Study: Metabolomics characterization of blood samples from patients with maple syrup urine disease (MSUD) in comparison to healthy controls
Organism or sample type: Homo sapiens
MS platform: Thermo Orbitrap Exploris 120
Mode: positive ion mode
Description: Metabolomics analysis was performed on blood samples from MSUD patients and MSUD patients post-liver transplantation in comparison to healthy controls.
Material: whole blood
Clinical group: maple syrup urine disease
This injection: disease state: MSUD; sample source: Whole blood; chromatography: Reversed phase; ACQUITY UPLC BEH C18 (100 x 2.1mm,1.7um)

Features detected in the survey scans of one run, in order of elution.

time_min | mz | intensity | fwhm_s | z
0.83 | 185.0305 | 7.4e5 | 3 | -
0.83 | 294.0955 | 7.1e5 | 2 | -
0.83 | 193.0019 | 2.6e5 | 3 | -
0.83 | 189.7956 | 2.1e5 | 3 | -
0.83 | 128.0232 | 1.5e5 | 2 | -
0.83 | 495.0059 | 1.4e5 | 2 | -
0.83 | 142.0247 | 1.4e5 | 3 | -
0.83 | 276.0830 | 1.4e5 | 3 | -
0.83 | 368.1119 | 1.3e5 | 4 | -
0.83 | 716.0761 | 1.3e5 | 2 | -
0.83 | 249.0043 | 1.2e5 | 3 | -
0.83 | 282.2790 | 1.2e5 | 6 | -
0.83 | 248.0064 | 2.4e5 | 3 | -
0.84 | 338.1016 | 1.2e6 | 3 | -
0.84 | 233.0669 | 9.9e5 | 5 | -
0.84 | 98.9844 | 7.6e5 | 4 | -
0.84 | 350.1015 | 4.5e5 | 5 | -
0.84 | 719.0846 | 3.7e5 | 4 | -
0.84 | 405.0117 | 3.6e5 | 5 | -
0.84 | 214.5174 | 3.2e5 | 4 | -
0.84 | 735.0485 | 3.1e5 | 4 | -
0.84 | 519.0526 | 3.1e5 | 3 | -
0.84 | 115.0285 | 2.5e5 | 1 | -
0.84 | 177.0243 | 1.8e5 | 4 | -
0.84 | 159.0138 | 1.3e5 | 3 | -
0.84 | 448.9791 | 1.2e5 | 3 | -
0.84 | 118.9427 | 1.1e5 | 2 | -
0.84 | 205.1201 | 3.3e5 | 2 | -
0.84 | 174.9913 | 3.3e5 | 3 | -
0.84 | 272.9697 | 1.5e5 | 5 | -
0.84 | 85.0286 | 1.3e5 | 4 | -
0.84 | 171.0053 | 1.1e5 | 2 | -
0.84 | 224.0246 | 1.1e5 | 4 | -
0.84 | 514.0378 | 1.1e5 | 2 | -
0.84 | 441.1108 | 7.7e5 | 4 | 1
0.84 | 233.9821 | 2.3e5 | 2 | -
0.84 | 207.9663 | 1.6e5 | 4 | -
0.84 | 337.0638 | 1.5e5 | 3 | -
0.84 | 140.9872 | 1.2e5 | 3 | -
0.85 | 302.1167 | 2.9e5 | 3 | -
0.85 | 270.9984 | 1.2e5 | 3 | -
0.85 | 694.0567 | 6.7e5 | 4 | 1
0.85 | 349.0420 | 5.4e5 | 4 | -
0.85 | 689.0508 | 4.0e5 | 4 | -
0.85 | 491.9974 | 2.0e5 | 4 | -
0.85 | 270.1449 | 1.9e5 | 7 | -
0.85 | 386.0470 | 1.3e5 | 2 | -
0.85 | 181.0719 | 1.3e5 | 4 | -
0.86 | 223.5228 | 8.5e5 | 3 | -
0.86 | 387.0103 | 6.7e5 | 4 | -
0.86 | 349.0433 | 5.6e5 | 1 | -
0.86 | 368.0275 | 4.5e5 | 4 | 2
0.86 | 169.0607 | 3.4e5 | 3 | -
0.86 | 280.1390 | 2.0e5 | 4 | -
0.86 | 375.5097 | 1.9e5 | 2 | 2
0.86 | 352.0617 | 1.7e5 | 4 | -
0.86 | 138.0427 | 1.0e6 | 1 | -
0.86 | 124.0525 | 6.5e5 | 3 | -
0.87 | 498.1054 | 1.5e6 | 2 | 1
0.87 | 641.1453 | 1.3e6 | 6 | 1
0.87 | 146.0270 | 4.2e5 | 3 | -
0.87 | 226.0821 | 1.7e5 | 5 | -
0.87 | 654.1408 | 1.7e5 | 2 | -
0.87 | 131.0340 | 1.6e5 | 2 | -
0.87 | 266.1247 | 1.4e5 | 2 | -
0.87 | 447.9713 | 1.4e5 | 6 | -
0.87 | 590.0899 | 1.4e5 | 3 | -
0.87 | 198.0562 | 1.2e5 | 4 | -
0.87 | 159.0277 | 9.5e5 | 1 | 1
0.87 | 166.0532 | 5.2e5 | 5 | -
0.87 | 278.0804 | 5.2e5 | 1 | 2
0.87 | 309.0888 | 4.0e5 | 2 | -
0.87 | 151.0577 | 2.9e5 | 2 | -
0.87 | 199.1132 | 2.7e5 | 1 | -
0.87 | 323.0780 | 2.7e5 | 1 | -
0.87 | 303.1300 | 2.6e5 | 2 | -
0.87 | 97.0762 | 2.6e5 | 2 | -
0.87 | 507.0747 | 2.5e5 | 2 | -
0.87 | 433.0068 | 2.1e5 | 5 | -
0.87 | 222.0568 | 1.9e5 | 4 | -
0.87 | 277.1581 | 1.7e5 | 2 | -
0.87 | 180.6156 | 1.7e5 | 3 | -
0.87 | 444.1293 | 1.4e5 | 1 | -
0.87 | 151.0556 | 1.3e5 | 2 | -
0.87 | 142.0862 | 1.3e5 | 4 | -
0.87 | 830.0958 | 1.3e5 | 2 | -
0.87 | 106.0488 | 1.2e5 | 3 | -
0.87 | 199.0825 | 1.2e5 | 5 | -
0.87 | 306.0739 | 1.1e5 | 2 | -
0.87 | 555.1542 | 1.1e5 | 2 | -
0.88 | 148.0427 | 1.5e6 | 3 | -
0.88 | 306.0931 | 8.2e5 | 2 | 1
0.88 | 231.1394 | 7.0e5 | 1 | 2
0.88 | 274.0815 | 3.7e5 | 2 | -
0.88 | 201.1233 | 2.7e5 | 2 | -
0.88 | 179.0485 | 2.3e5 | 2 | -
0.88 | 523.0395 | 2.0e5 | 2 | -
0.88 | 233.0591 | 1.7e5 | 2 | -
0.88 | 461.2721 | 1.6e5 | 2 | -
0.88 | 671.1497 | 1.5e5 | 2 | -
0.88 | 363.1623 | 1.4e5 | 1 | -
0.88 | 277.9736 | 1.2e5 | 3 | -
0.88 | 147.1128 | 1.2e5 | 2 | -
0.88 | 77.0231 | 1.2e5 | 2 | -
0.88 | 199.6417 | 1.2e5 | 2 | -
0.88 | 282.1196 | 1.2e6 | 2 | 1
0.88 | 166.0723 | 8.9e5 | 2 | -
0.88 | 201.0870 | 6.3e5 | 2 | 1
0.88 | 295.0661 | 6.2e5 | 3 | -
0.88 | 175.0016 | 5.7e5 | 4 | -
0.88 | 482.0481 | 3.7e5 | 3 | -
0.88 | 214.6469 | 3.4e5 | 3 | -
0.88 | 234.5645 | 3.1e5 | 1 | -
0.88 | 600.1819 | 1.9e5 | 2 | -
0.88 | 223.0308 | 1.7e5 | 2 | -
0.88 | 172.0967 | 1.6e5 | 3 | -
0.88 | 477.0420 | 1.6e5 | 3 | -
0.88 | 615.1754 | 1.5e5 | 1 | -
0.88 | 346.1245 | 1.5e5 | 2 | -
0.88 | 263.0874 | 1.4e5 | 3 | -
0.88 | 618.0865 | 1.4e5 | 1 | -
0.88 | 180.0998 | 1.3e5 | 3 | -
0.88 | 218.1023 | 1.2e5 | 3 | -
0.88 | 680.1227 | 1.2e5 | 2 | -
0.88 | 199.1077 | 1.2e5 | 2 | -
0.88 | 655.1551 | 1.2e5 | 1 | -
0.88 | 265.0852 | 1.1e5 | 1 | -
0.89 | 354.0965 | 1.2e6 | 2 | 1
0.89 | 234.0971 | 8.6e5 | 2 | -
0.89 | 231.0975 | 5.1e5 | 2 | -
0.89 | 383.1674 | 3.7e5 | 2 | -
0.89 | 364.1172 | 3.4e5 | 2 | -
0.89 | 378.1144 | 1.9e5 | 2 | -
0.89 | 320.0910 | 1.5e5 | 2 | -
0.89 | 653.0933 | 1.4e5 | 2 | -
0.89 | 215.0485 | 1.4e5 | 2 | -
0.89 | 375.6125 | 1.3e5 | 2 | -
0.89 | 276.1189 | 1.3e5 | 2 | -
0.89 | 189.1233 | 3.9e5 | 2 | -
0.89 | 232.1292 | 3.3e5 | 2 | -
0.89 | 330.0729 | 2.2e5 | 3 | -
0.89 | 352.1172 | 2.2e5 | 2 | -
0.89 | 129.0184 | 2.0e5 | 2 | -
0.89 | 495.0606 | 1.1e5 | 3 | -
0.89 | 215.1390 | 5.2e5 | 4 | 1
0.89 | 210.0608 | 3.7e5 | 2 | -
0.89 | 230.1518 | 2.2e5 | 2 | -
0.89 | 216.0866 | 1.9e5 | 2 | -
0.89 | 208.0638 | 1.7e5 | 2 | -
0.89 | 163.1230 | 1.4e5 | 2 | -
0.89 | 147.0288 | 1.2e5 | 1 | -
0.90 | 383.1383 | 1.4e6 | 3 | 1
0.90 | 215.0162 | 3.3e5 | 2 | -
0.90 | 187.1077 | 2.6e5 | 3 | -
0.90 | 183.0675 | 1.8e5 | 2 | -
0.90 | 359.1561 | 1.6e5 | 2 | -
0.90 | 186.0761 | 1.6e5 | 5 | -
0.90 | 293.1119 | 1.1e5 | 8 | -
0.90 | 515.2713 | 1.1e5 | 3 | -
0.90 | 366.0965 | 9.7e5 | 3 | 1
0.90 | 246.1448 | 4.9e5 | 3 | -
0.90 | 291.0822 | 2.6e5 | 2 | -
0.90 | 218.1135 | 2.6e5 | 2 | -
0.90 | 311.1460 | 1.9e5 | 2 | -
0.90 | 293.1890 | 1.4e5 | 3 | -
0.90 | 302.1529 | 1.3e5 | 3 | -
0.90 | 242.9824 | 1.1e5 | 2 | -
0.91 | 378.0966 | 6.2e5 | 2 | 1
0.91 | 194.6313 | 2.0e5 | 2 | -
0.91 | 192.0727 | 1.9e5 | 2 | -
0.91 | 204.0871 | 1.5e5 | 5 | -
0.91 | 147.0513 | 1.3e5 | 3 | -
0.91 | 208.6106 | 7.9e5 | 4 | 2
0.91 | 182.1036 | 6.1e5 | 4 | -
0.91 | 233.1132 | 2.6e5 | 5 | -
0.91 | 278.5724 | 1.6e5 | 2 | -
0.91 | 166.0261 | 1.4e5 | 2 | -
0.91 | 435.1180 | 1.3e5 | 2 | -
0.92 | 153.0407 | 1.3e6 | 2 | -
0.92 | 416.2140 | 1.6e5 | 5 | -
0.92 | 640.1501 | 1.4e5 | 3 | -
0.92 | 441.1537 | 1.4e5 | 2 | -
0.92 | 134.0449 | 1.2e5 | 2 | -
0.92 | 420.0200 | 2.1e5 | 3 | -
0.92 | 226.0712 | 2.0e5 | 3 | -
0.92 | 194.1175 | 1.3e5 | 9 | -
0.92 | 450.1235 | 1.2e5 | 2 | -
0.92 | 300.1209 | 1.1e5 | 3 | -
0.93 | 256.0817 | 6.2e5 | 3 | 1
0.93 | 238.0710 | 5.5e5 | 3 | 1
0.93 | 293.0870 | 2.5e5 | 9 | -
0.93 | 217.1183 | 2.3e5 | 6 | -
0.93 | 340.0631 | 1.7e5 | 3 | -
0.93 | 195.0470 | 1.6e5 | 3 | -
0.93 | 290.1347 | 8.4e5 | 2 | 1
0.93 | 84.0445 | 6.3e5 | 3 | -
0.93 | 330.0585 | 3.3e5 | 2 | -
0.93 | 436.0864 | 3.0e5 | 5 | 1
0.93 | 342.6017 | 2.0e5 | 2 | 2
0.93 | 243.0265 | 1.1e5 | 8 | -
